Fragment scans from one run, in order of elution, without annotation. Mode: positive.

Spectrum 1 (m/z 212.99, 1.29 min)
strong (>30%): 116.01 137.00 146.01 176.01
medium (5-30%): 90.48 98.00 99.49 107.00 108.49 138.00 138.49 146.51 147.01 155.01

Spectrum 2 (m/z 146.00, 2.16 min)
strong (>30%): 105.98 107.00 114.98 116.00 123.99
medium (5-30%): 97.99 108.00 108.49 124.49 124.99 126.49 134.92 137.48 146.01

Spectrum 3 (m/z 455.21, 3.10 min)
strong (>30%): 455.22
medium (5-30%): 214.38 239.46 255.15 289.70 310.99 327.87 349.06 349.18 350.18 374.18 379.89 423.20 455.32

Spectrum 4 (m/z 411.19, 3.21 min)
strong (>30%): 411.20
medium (5-30%): 261.14 305.16
weak (<5%): 189.10 207.88 217.09 224.05 267.04 281.43 311.92 360.92 378.43 400.15 409.18

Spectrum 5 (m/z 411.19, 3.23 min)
strong (>30%): 411.20
medium (5-30%): 305.16
weak (<5%): 129.08 131.09 199.11 238.95 262.13 275.94 285.88 306.16 333.00 381.53 390.57 411.11

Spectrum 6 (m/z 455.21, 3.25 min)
strong (>30%): 455.23
medium (5-30%): 349.18
weak (<5%): 263.11 300.15 305.16 350.19 362.05 382.26 423.20 424.20 453.21 453.32 455.05 455.31

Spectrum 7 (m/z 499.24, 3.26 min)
strong (>30%): 499.25
medium (5-30%): 393.21 394.21
weak (<5%): 301.26 313.06 315.11 344.69 349.18 357.09 380.74 434.77 458.20 467.22 499.32

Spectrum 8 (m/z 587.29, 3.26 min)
strong (>30%): 481.26 587.30
medium (5-30%): 101.06 113.06 132.94 270.83 277.10 278.93 349.19 390.97 394.88 408.09 437.24 482.27

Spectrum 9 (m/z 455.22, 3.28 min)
strong (>30%): 455.23
medium (5-30%): 349.18
weak (<5%): 187.13 305.16 306.16 350.19 379.19 407.78 417.21 423.20 453.21 455.01 455.09 455.15

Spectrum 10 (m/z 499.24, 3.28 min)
strong (>30%): 499.25
medium (5-30%): 349.18 393.21 394.21
weak (<5%): 140.11 150.09 168.10 261.13 350.19 401.73 467.22 475.77 497.24 499.19

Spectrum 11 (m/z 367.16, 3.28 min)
strong (>30%): 261.13 367.17
weak (<5%): 107.05 156.90 211.07 217.10 241.08 261.86 262.13 274.12 335.14 349.15 366.99 367.28

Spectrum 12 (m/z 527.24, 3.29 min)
strong (>30%): 349.19 393.21 527.25
medium (5-30%): 140.11 223.15 276.09 385.00 385.09 394.21 396.11 418.99 495.26 523.30 525.27

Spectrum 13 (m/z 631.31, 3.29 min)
strong (>30%): 631.33
medium (5-30%): 139.01 218.09 258.09 282.14 307.04 309.14 320.10 393.21 423.14 481.26 525.29 526.29 599.30

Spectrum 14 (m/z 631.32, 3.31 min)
strong (>30%): 393.21 631.33
medium (5-30%): 60.07 227.06 263.11 480.30 481.26 482.27 505.24 525.29 526.29 587.22 599.30 629.32

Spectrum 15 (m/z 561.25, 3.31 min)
strong (>30%): 349.18 561.26
medium (5-30%): 188.10 305.16 350.19 351.19 393.21 428.63 518.22 558.24 558.30 558.70 559.25 559.32

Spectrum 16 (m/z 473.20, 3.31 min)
strong (>30%): 261.13 473.21
medium (5-30%): 213.10 221.15 262.13 291.14 306.15 350.19 361.39 365.16 370.11 371.23 470.25 471.20

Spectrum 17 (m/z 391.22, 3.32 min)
strong (>30%): 391.23
medium (5-30%): 127.78 149.02 151.04 167.12 217.04 264.10 267.12 270.25 283.18 310.11 373.18 389.20 389.25

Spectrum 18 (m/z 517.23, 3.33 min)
strong (>30%): 517.24
medium (5-30%): 305.16 306.16 500.76 501.26 515.23 515.30
weak (<5%): 140.11 150.09 168.10 261.13 501.75 510.74 514.27

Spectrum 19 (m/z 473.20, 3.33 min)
strong (>30%): 261.13 473.21
medium (5-30%): 262.14 349.19 351.20 369.70 470.24 471.19 471.24
weak (<5%): 170.10 256.58 327.13 441.19 452.26

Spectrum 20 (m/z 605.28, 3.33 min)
strong (>30%): 393.21 605.29
medium (5-30%): 280.14 289.63 349.19 394.21 395.22 499.25 521.25 554.71 602.32 603.25 603.30 605.36

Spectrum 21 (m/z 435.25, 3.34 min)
strong (>30%): 435.26
medium (5-30%): 161.06 207.15 213.10 300.28 305.15 310.15 334.18 347.55 349.19 355.11 395.17 433.23 435.20

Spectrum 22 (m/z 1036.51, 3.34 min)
strong (>30%): 1036.53
medium (5-30%): 335.18 355.08 526.76 535.73 571.14 929.38 958.41 959.44 1001.05 1018.55 1018.62 1019.52 1032.48

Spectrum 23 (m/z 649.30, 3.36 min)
strong (>30%): 437.24 649.32
medium (5-30%): 393.21 423.20 438.24 439.24 444.17 525.73 543.27 647.29 647.33
weak (<5%): 511.14 568.72 646.37

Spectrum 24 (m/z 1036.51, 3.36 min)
strong (>30%): 1036.53
medium (5-30%): 140.08 253.10 345.11 393.20 488.30 528.73 575.20 740.26 934.09 954.50 959.42 1018.52 1019.53

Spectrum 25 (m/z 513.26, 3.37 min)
strong (>30%): 305.16 393.21 513.27
medium (5-30%): 168.11 261.13 283.18 306.16 349.19 457.21 467.23 471.68 473.72 510.73 511.24

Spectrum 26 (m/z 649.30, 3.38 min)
strong (>30%): 437.23 649.32
medium (5-30%): 275.12 305.16 393.21 438.24 544.29 557.25 617.30 630.33 645.33 646.30 647.30 647.35

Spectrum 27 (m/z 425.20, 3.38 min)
strong (>30%): 305.16 423.19 425.21
medium (5-30%): 135.09 147.07 180.07 207.15 217.11 266.12 306.16 338.13 379.17 380.18 423.23

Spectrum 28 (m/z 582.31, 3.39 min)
strong (>30%): 140.11 150.09 168.10 223.14 261.13 309.18 334.17 393.21 493.77 575.31 575.81 576.31 579.26 582.33

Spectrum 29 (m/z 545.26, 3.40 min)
strong (>30%): 305.16 545.27
medium (5-30%): 306.16 307.16 411.20 437.24 543.28
weak (<5%): 169.10 371.22 394.18 423.20 438.24 481.10 545.37

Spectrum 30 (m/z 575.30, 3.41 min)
strong (>30%): 261.13 349.18 573.27 575.29
medium (5-30%): 140.11 168.10 305.15 365.17 471.21 487.28 526.73 532.74 537.22 561.32

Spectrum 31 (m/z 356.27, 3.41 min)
strong (>30%): 356.28
medium (5-30%): 77.29 119.08 123.12 139.11 169.17 239.12 239.87 275.97 278.12 348.78 354.16 354.26 356.14

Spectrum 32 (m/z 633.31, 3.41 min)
strong (>30%): 393.21 633.33
medium (5-30%): 168.10 349.19 352.20 352.79 394.21 494.27 511.25 586.23 622.29 626.25 631.29 631.33

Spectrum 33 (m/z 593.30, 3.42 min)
strong (>30%): 168.10 349.18 582.32 582.83 586.30 586.81 590.29 591.28
medium (5-30%): 140.11 150.09 350.19 493.78 494.27 583.32

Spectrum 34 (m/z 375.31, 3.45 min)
strong (>30%): 270.24 271.25 375.32
medium (5-30%): 91.06 140.96 163.05 164.03 193.76 231.07 272.26 280.09 324.97 357.09 370.17

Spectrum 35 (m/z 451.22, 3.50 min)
strong (>30%): 261.13 451.23
medium (5-30%): 239.15 240.15 303.16 305.15 368.19 370.20 379.17 419.20 420.21 449.19 449.24 449.31

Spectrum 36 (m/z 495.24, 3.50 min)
strong (>30%): 305.16 495.26
medium (5-30%): 62.19 158.10 174.11 261.13 262.14 283.17 285.15 306.16 349.18 393.21 397.68 488.24

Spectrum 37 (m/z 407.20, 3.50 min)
strong (>30%): 407.20
medium (5-30%): 217.10 244.14 257.09 261.13 329.12 335.15 349.44 387.22 391.16 404.27 405.24 405.25 405.26

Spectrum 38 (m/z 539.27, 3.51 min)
strong (>30%): 349.18 539.28
medium (5-30%): 213.10 283.17 334.17 350.18 393.21 437.23 467.22 507.26 534.76 537.22 537.25 537.31

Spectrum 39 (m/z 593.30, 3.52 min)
strong (>30%): 150.09 349.18 493.78 582.32 582.82 583.32 590.30 591.28
medium (5-30%): 140.11 168.10 224.11 436.24 586.30 586.81

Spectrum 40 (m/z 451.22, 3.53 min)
strong (>30%): 261.13 451.23
medium (5-30%): 161.09 187.01 210.60 243.12 245.13 262.13 282.10 305.16 327.20 349.18 379.17 419.21

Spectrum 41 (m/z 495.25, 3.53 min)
strong (>30%): 495.25
medium (5-30%): 134.10 174.11 305.16 306.16 307.15 349.18 357.20 393.20 397.68 423.19 493.24 493.27 495.20

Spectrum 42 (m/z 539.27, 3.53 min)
strong (>30%): 349.18 350.18 539.28
medium (5-30%): 155.07 393.21 423.20 437.23 490.69 499.19 507.26 508.27 529.66 536.29 537.26

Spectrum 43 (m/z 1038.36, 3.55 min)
strong (>30%): 940.40 958.41 959.42 964.43 1038.38
medium (5-30%): 353.09 389.12 574.26 671.27 833.34 886.44 915.40 928.38 943.44

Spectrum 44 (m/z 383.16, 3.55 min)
strong (>30%): 383.17
medium (5-30%): 147.08 381.22
weak (<5%): 137.06 186.57 216.00 267.07 274.09 307.22 315.12 324.29 365.28 374.71 378.31

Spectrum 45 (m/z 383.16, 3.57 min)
strong (>30%): 383.17
medium (5-30%): 381.16 381.23
weak (<5%): 177.10 194.14 217.10 217.45 253.12 315.18 355.15 365.26 366.22 374.69 383.09

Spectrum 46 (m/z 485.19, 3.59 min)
strong (>30%): 485.20
medium (5-30%): 120.55 165.06 185.10 209.05 215.09 230.04 260.12 261.13 295.11 395.16 395.24 471.75 483.25

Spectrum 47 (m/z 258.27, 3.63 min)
strong (>30%): 258.28
medium (5-30%): 123.48 129.41 152.99 170.18 178.17 179.08 180.13 181.13 189.09 209.59 225.15 225.18 256.20

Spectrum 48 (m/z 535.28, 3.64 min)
strong (>30%): 349.18 535.29
medium (5-30%): 157.13 164.08 259.11 350.18 353.27 373.18 479.22 516.35 533.20 533.34 533.38 535.23

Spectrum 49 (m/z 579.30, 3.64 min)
strong (>30%): 393.21 579.31
medium (5-30%): 119.05 215.15 217.10 261.12 298.11 394.21 395.21 519.24 533.26 539.64 577.28 579.27

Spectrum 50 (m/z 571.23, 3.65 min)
strong (>30%): 281.10 569.33 571.24
medium (5-30%): 156.08 195.06 275.58 295.12 296.12 299.11 305.16 381.14 467.22 568.35 571.34

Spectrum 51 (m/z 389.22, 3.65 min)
strong (>30%): 387.21 389.23
medium (5-30%): 50.36 179.14 271.25 308.98 309.11 327.13 331.24 346.73 350.08 352.22 377.17 387.16

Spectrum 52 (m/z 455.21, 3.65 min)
strong (>30%): 453.17 455.23
medium (5-30%): 128.07 135.08 243.08 250.97 261.13 350.18 380.17 417.26 418.29 434.72 453.24 455.18

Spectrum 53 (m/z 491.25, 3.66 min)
strong (>30%): 305.16 491.26
medium (5-30%): 306.16 489.29
weak (<5%): 219.13 298.28 305.11 435.19 474.29 488.29 489.20 489.24 491.05 491.16

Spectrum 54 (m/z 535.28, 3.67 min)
strong (>30%): 349.18 535.29
medium (5-30%): 350.18 535.22
weak (<5%): 137.24 143.08 175.08 218.11 233.24 261.12 306.16 515.22 527.78 533.36

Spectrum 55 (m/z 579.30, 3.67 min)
strong (>30%): 393.21 579.31
medium (5-30%): 105.07 261.13 305.13 329.07 357.40 394.21 454.86 566.30 576.28 577.25 577.34 579.25

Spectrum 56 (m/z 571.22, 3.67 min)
strong (>30%): 569.33 571.24
medium (5-30%): 50.95 137.04 240.13 281.10 290.15 295.12 299.10 367.14 467.18 568.29 569.27 571.34

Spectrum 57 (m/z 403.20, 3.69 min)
strong (>30%): 217.11 403.21
medium (5-30%): 134.10 159.09 179.07 195.06 207.11 265.08 273.14 292.10 298.28 319.16 324.52 325.15

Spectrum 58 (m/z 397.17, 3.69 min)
strong (>30%): 397.18
medium (5-30%): 93.08 123.70 130.50 135.08 158.06 215.11 228.14 261.15 266.14 275.13 366.14 395.20 397.26

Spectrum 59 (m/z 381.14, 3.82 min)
strong (>30%): 381.16
medium (5-30%): 150.07 156.03 161.10 167.11 237.12 257.23 261.13 277.14 281.10 339.13 364.25 378.20 379.18

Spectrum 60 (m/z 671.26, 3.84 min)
strong (>30%): 669.41 671.27 671.37
medium (5-30%): 386.24 481.26 525.25 526.25 535.24 539.26 554.25 584.26 601.30 611.25 667.27

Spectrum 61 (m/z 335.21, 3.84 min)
strong (>30%): 258.28 335.22
medium (5-30%): 131.08 148.14 201.09 227.11 253.12 268.13 268.62 275.12 281.60 291.14 299.20 333.20

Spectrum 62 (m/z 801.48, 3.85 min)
strong (>30%): 437.19 801.50
medium (5-30%): 137.63 349.17 385.28 387.21 389.23 438.20 455.18 718.71 797.14 797.64 799.44 801.39

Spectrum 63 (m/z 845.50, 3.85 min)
strong (>30%): 437.19 845.53
medium (5-30%): 109.10 137.13 153.14 154.16 214.09 467.25 554.12 555.17 580.83 739.31 812.74 845.39

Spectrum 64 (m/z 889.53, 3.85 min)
strong (>30%): 889.55
medium (5-30%): 161.44 190.12 293.14 299.16 413.19 430.92 437.19 437.76 438.19 475.20 526.71 702.38 886.50

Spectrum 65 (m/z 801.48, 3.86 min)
strong (>30%): 801.49
medium (5-30%): 328.99 389.23 426.22 431.15 437.20 438.21 503.30 545.27 798.49 799.39 799.42 799.47 801.59

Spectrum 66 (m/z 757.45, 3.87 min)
strong (>30%): 757.47
medium (5-30%): 145.11 221.14 316.26 324.04 393.32 428.22 437.19 548.80 673.14 754.49 755.25 755.40 757.32

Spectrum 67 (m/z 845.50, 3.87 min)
strong (>30%): 845.52
medium (5-30%): 233.16 237.15 242.03 370.23 396.93 437.19 437.29 484.18 829.36 843.35 843.48 843.54 845.42

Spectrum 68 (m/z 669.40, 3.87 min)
strong (>30%): 669.42
medium (5-30%): 160.05 186.09 295.11 349.18 350.19 389.15 413.19 553.23 567.22 585.25 666.38 666.45 667.38

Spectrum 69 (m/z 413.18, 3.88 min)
strong (>30%): 413.19
medium (5-30%): 109.08 117.07 119.09 133.06 235.10 270.24 281.14 315.66 343.13 389.68 410.26 411.22 412.90

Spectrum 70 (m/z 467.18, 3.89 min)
strong (>30%): 467.19
medium (5-30%): 281.10 295.11 465.29
weak (<5%): 141.14 289.89 296.11 364.87 381.15 387.52 391.21 429.77 460.23 465.17

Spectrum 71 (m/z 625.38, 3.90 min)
strong (>30%): 518.19 533.22 535.24 555.26 568.23 583.26 584.27 612.22 621.42 622.42 623.37 623.42 625.24 625.39

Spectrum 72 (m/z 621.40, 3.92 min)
strong (>30%): 621.42
medium (5-30%): 619.28 619.38
weak (<5%): 117.60 215.13 216.95 229.15 244.02 254.15 401.21 484.27 513.20 544.78 600.68

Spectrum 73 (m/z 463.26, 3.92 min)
strong (>30%): 463.28
medium (5-30%): 131.08 135.12 153.03 199.13 221.14 383.18 385.23 420.75 429.16 447.24 448.28 461.27 463.17

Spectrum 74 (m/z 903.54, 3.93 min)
strong (>30%): 903.57
medium (5-30%): 437.20 451.24 477.28 702.89 901.56 903.43
weak (<5%): 194.10 302.01 513.25 542.71 586.22 742.85 900.45

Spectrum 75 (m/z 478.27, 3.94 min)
strong (>30%): 478.28
weak (<5%): 133.09 188.10 232.13 277.22 411.13 411.23 467.29 467.79 475.27 475.33 475.78 476.29 478.23

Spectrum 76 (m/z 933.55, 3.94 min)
strong (>30%): 933.58
weak (<5%): 160.13 211.14 234.20 428.12 475.32 632.38 721.65 800.39 889.34 929.63 930.60 930.65 931.63

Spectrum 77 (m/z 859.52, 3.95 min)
strong (>30%): 859.54
medium (5-30%): 532.24 857.43 857.50 857.55 859.40
weak (<5%): 383.18 485.74 506.24 622.88 656.78 683.17 779.52 785.49

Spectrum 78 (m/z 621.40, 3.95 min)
strong (>30%): 621.42
medium (5-30%): 75.65 122.16 171.06 209.15 246.07 318.08 358.67 425.80 522.19 555.34 618.43 619.36 619.40

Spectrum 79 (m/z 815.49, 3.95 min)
strong (>30%): 815.51
medium (5-30%): 138.98 171.10 238.09 307.18 356.27 421.25 431.25 591.35 627.30 732.03 774.91 813.49 815.38

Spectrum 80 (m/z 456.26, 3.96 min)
strong (>30%): 456.27
weak (<5%): 165.09 188.10 199.12 221.15 389.22 445.28 445.78 453.26 453.76 454.22 454.27

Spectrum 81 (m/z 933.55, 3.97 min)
strong (>30%): 933.57
weak (<5%): 176.11 343.13 359.16 387.26 551.24 565.27 794.36 801.50 818.46 845.51 846.52 930.51 930.61

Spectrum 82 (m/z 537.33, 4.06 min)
strong (>30%): 537.34
weak (<5%): 125.76 144.04 168.10 199.09 232.09 250.09 287.14 290.57 396.42 465.24 473.96 497.76 535.24

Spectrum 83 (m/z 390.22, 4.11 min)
strong (>30%): 390.23
medium (5-30%): 121.06 133.08 165.09 177.12 387.22 387.72 388.23
weak (<5%): 47.93 123.12 209.08 270.24 311.12 389.98

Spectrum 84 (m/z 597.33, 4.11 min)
strong (>30%): 597.34
medium (5-30%): 321.18 321.69 343.19 595.24
weak (<5%): 86.76 171.76 366.20 440.72 468.27 553.31 573.37 595.34 595.44

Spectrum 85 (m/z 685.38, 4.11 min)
strong (>30%): 685.39
medium (5-30%): 641.36 685.29
weak (<5%): 158.06 189.08 277.10 278.09 537.30 538.23 554.25 603.41 683.33 683.40 685.49

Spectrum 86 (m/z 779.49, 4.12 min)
strong (>30%): 713.45 714.45 779.52
medium (5-30%): 133.09 177.11 233.19 277.22 303.23 309.19 397.24 485.29 647.44 691.47 715.45

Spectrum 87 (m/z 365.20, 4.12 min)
strong (>30%): 365.21
medium (5-30%): 64.91 137.06 139.15 146.06 161.06 205.09 234.07 286.31 321.18 328.13 343.70 363.19 363.25

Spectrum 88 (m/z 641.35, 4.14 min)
strong (>30%): 641.37
medium (5-30%): 597.33
weak (<5%): 233.07 246.06 259.08 343.19 343.70 365.21 387.22 552.24 598.34 625.26 638.40 639.41

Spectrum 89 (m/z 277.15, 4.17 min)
strong (>30%): 277.16
medium (5-30%): 189.04 233.07 251.07
weak (<5%): 61.49 109.03 135.08 139.05 152.06 152.56 177.07 235.13 241.11 277.10

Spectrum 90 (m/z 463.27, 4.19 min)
strong (>30%): 463.28
weak (<5%): 121.06 165.09 177.11 199.12 221.14 243.12 331.17 389.21 452.29 452.79 460.27 460.77 461.27

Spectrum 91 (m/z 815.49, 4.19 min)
strong (>30%): 815.51
weak (<5%): 729.40 812.56

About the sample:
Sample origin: Cyanobacteria
Instrument: maXis
Preparation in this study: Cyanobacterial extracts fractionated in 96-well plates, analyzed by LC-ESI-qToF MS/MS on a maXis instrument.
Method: LC-ESI-qToF MS/MS, maXis
Title: Cyanobacteria
